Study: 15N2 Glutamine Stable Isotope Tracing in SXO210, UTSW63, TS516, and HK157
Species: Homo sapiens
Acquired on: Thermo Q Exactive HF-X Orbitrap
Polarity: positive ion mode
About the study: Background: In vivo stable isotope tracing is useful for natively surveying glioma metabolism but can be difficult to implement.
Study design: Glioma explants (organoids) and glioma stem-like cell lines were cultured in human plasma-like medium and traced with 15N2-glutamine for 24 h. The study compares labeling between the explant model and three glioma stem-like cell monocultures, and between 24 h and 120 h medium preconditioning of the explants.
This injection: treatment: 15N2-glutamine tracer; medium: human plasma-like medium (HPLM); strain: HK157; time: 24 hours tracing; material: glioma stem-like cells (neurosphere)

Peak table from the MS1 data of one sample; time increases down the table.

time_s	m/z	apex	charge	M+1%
213	125.071	5.7e4	-	-
213	224.844	4.8e4	-	-
213	215.125	3.4e4	-	-
213	162.076	3.1e4	-	-
213	156.042	2.4e4	-	-
213	142.110	2.1e4	-	-
213	755.575	2.1e4	-	-
214	112.087	1.6e5	-	-
214	197.967	6.8e4	-	-
214	214.035	5.3e4	-	-
214	75.043	3.9e4	-	-
214	145.097	3.7e4	-	-
214	173.078	3.1e4	-	-
214	246.242	2.4e4	-	-
214	141.912	2.2e4	-	-
216	385.089	4.4e4	-	-
216	153.138	2.3e4	-	-
216	214.099	2.3e4	-	-
217	137.058	2.8e4	-	-
218	213.941	5.3e4	-	-
218	314.146	2.2e4	-	-
219	96.922	2.2e5	-	-
219	139.914	2.1e5	-	-
219	421.172	2.6e4	-	-
220	112.895	2.8e5	-	-
220	253.105	2.6e4	-	-
220	254.102	2.4e4	-	-
220	351.098	2.1e4	-	-
221	252.108	5.5e4	-	-
221	217.106	4.5e4	-	-
221	246.962	4.3e4	-	-
221	251.991	2.5e4	-	-
221	223.080	2.3e4	-	-
221	431.127	2.2e4	-	-
223	131.081	2.7e5	1	5
223	114.892	6.4e4	-	-
223	184.133	2.9e4	-	-
223	173.080	2.7e4	-	-
223	246.890	2.2e4	-	-
224	257.099	1.5e5	-	-
224	273.072	3.9e4	-	-
224	362.252	2.9e4	-	-
224	383.216	2.5e4	-	-
224	212.101	2.5e4	-	-
224	202.143	2.2e4	-	-
225	129.102	2.8e4	-	-
225	326.232	2.1e4	-	-
226	358.206	3.9e4	-	-
227	200.091	2.3e4	-	-
228	231.069	3.0e4	-	-
228	241.935	2.3e4	-	-
228	212.237	2.1e4	-	-
230	148.096	8.7e4	-	-
230	197.091	6.6e4	-	-
230	302.195	2.5e4	-	-
230	387.135	2.5e4	-	-
230	114.055	2.5e4	-	-
231	215.102	5.2e4	-	-
232	116.143	6.4e4	-	-
234	90.074	4.1e4	-	-
235	231.055	2.3e4	-	-
237	200.237	3.1e4	-	-
238	167.078	4.6e4	-	-
238	169.001	2.7e4	-	-
238	606.367	2.2e4	-	-
239	202.180	3.4e4	-	-
240	254.018	6.7e4	-	-
240	169.037	5.6e4	-	-
240	250.024	2.6e4	-	-
240	121.101	2.3e4	-	-
240	110.060	2.3e4	-	-
241	194.081	7.7e4	-	-
241	252.048	3.5e4	-	-
241	269.992	2.8e4	-	-
243	231.250	9.2e4	-	-
243	100.112	7.2e4	-	-
243	176.037	5.5e4	-	-
244	238.044	3.8e4	-	-
245	118.146	4.2e4	-	-
246	118.125	3.9e4	-	-
246	231.069	3.2e4	-	-
246	371.190	2.9e4	-	-
246	258.278	2.6e4	-	-
246	155.081	2.2e4	-	-
246	212.101	2.1e4	-	-
247	97.076	7.7e4	-	-
247	169.133	3.3e4	-	-
247	118.147	3.2e4	-	-
247	297.153	2.8e4	-	-
247	226.903	2.5e4	-	-
247	313.175	2.1e4	-	-
248	174.112	5.4e4	-	-
248	231.069	2.7e4	-	-
248	129.066	2.2e4	-	-
248	85.051	2.1e4	-	-
250	164.091	5.9e4	-	-
250	98.919	5.9e4	-	-
250	314.179	5.2e4	-	-
250	114.894	4.1e4	-	-
250	75.067	2.8e4	-	-
250	178.035	2.8e4	-	-
250	147.076	2.6e4	-	-
250	209.153	2.2e4	-	-
252	172.975	2.2e4	-	-
254	239.175	4.0e4	-	-
254	364.879	2.2e4	-	-
254	840.573	2.2e4	-	-
254	130.050	2.1e4	-	-
255	190.107	5.0e4	-	-
257	405.198	3.0e4	-	-
259	212.101	2.7e4	-	-
259	118.068	2.5e4	-	-
259	204.123	2.2e4	-	-
260	191.102	2.3e4	-	-
261	128.082	2.4e4	-	-
261	195.944	2.1e4	-	-
262	137.065	2.8e4	-	-
262	373.097	2.4e4	-	-
264	377.144	2.2e4	-	-
264	131.118	2.1e4	-	-
266	137.058	1.8e5	-	-
266	271.094	9.6e4	-	-
266	139.052	4.2e4	-	-
266	208.934	3.0e4	-	-
266	272.091	2.7e4	-	-
266	203.048	2.6e4	-	-
266	187.127	2.2e4	-	-
267	138.055	1.2e5	-	-
267	116.107	5.7e4	-	-
267	232.059	3.2e4	-	-
267	146.081	2.3e4	-	-
268	134.146	5.5e4	-	-
268	193.133	3.5e4	-	-
270	104.107	1.3e5	-	-
270	180.086	2.8e4	-	-
271	212.101	2.7e4	-	-
272	213.098	1.2e5	-	-
272	176.037	1.1e5	-	-
272	118.065	3.2e4	-	-
272	297.081	2.5e4	-	-
273	124.112	4.4e4	-	-
273	276.983	3.1e4	-	-
273	312.981	2.2e4	-	-
273	663.452	2.1e4	-	-
274	170.117	2.9e5	1	7
274	226.083	1.1e5	-	-
274	142.122	9.8e4	-	-
274	188.127	9.4e4	-	-
274	85.028	9.0e4	-	-
274	148.042	7.1e4	-	-
274	107.085	4.4e4	-	-
274	262.863	3.5e4	-	-
274	248.065	3.0e4	-	-
274	125.096	2.9e4	-	-
274	100.039	2.5e4	-	-
275	275.109	1.1e5	-	-
275	188.200	6.9e4	-	-
275	186.221	5.4e4	-	-
275	180.101	4.4e4	-	-
275	166.086	3.6e4	-	-
275	322.076	3.2e4	-	-
275	153.090	2.9e4	-	-
275	202.216	2.6e4	-	-
277	178.122	1.3e5	-	-
277	344.120	7.1e4	-	-
277	253.127	5.1e4	-	-
277	252.048	4.4e4	-	-
277	291.083	3.4e4	-	-
277	158.030	3.3e4	-	-
277	160.096	3.2e4	-	-
277	291.154	2.4e4	-	-
277	366.102	2.3e4	-	-
277	308.008	2.3e4	-	-
277	181.899	2.3e4	-	-
278	74.097	9.5e4	-	-
278	224.844	7.2e4	-	-
278	270.154	4.9e4	-	-
278	365.206	3.3e4	-	-
278	356.067	2.3e4	-	-
279	186.123	1.1e5	-	-
279	154.020	5.2e4	-	-
279	228.232	4.2e4	-	-
279	204.044	3.3e4	-	-
279	200.967	3.0e4	-	-
280	114.070	1.2e5	-	-
280	114.063	8.0e4	-	-
280	235.080	4.2e4	-	-
280	181.993	3.9e4	-	-
280	206.066	2.9e4	-	-
280	419.314	2.9e4	-	-
280	236.072	2.9e4	-	-
280	483.098	2.8e4	-	-
280	121.101	2.4e4	-	-
281	185.164	9.8e4	-	-
281	164.091	6.6e4	-	-
281	82.945	4.8e4	-	-
282	270.021	1.1e5	-	-
282	254.047	1.1e5	-	-
282	271.015	9.6e4	-	-
282	132.065	7.6e4	-	-
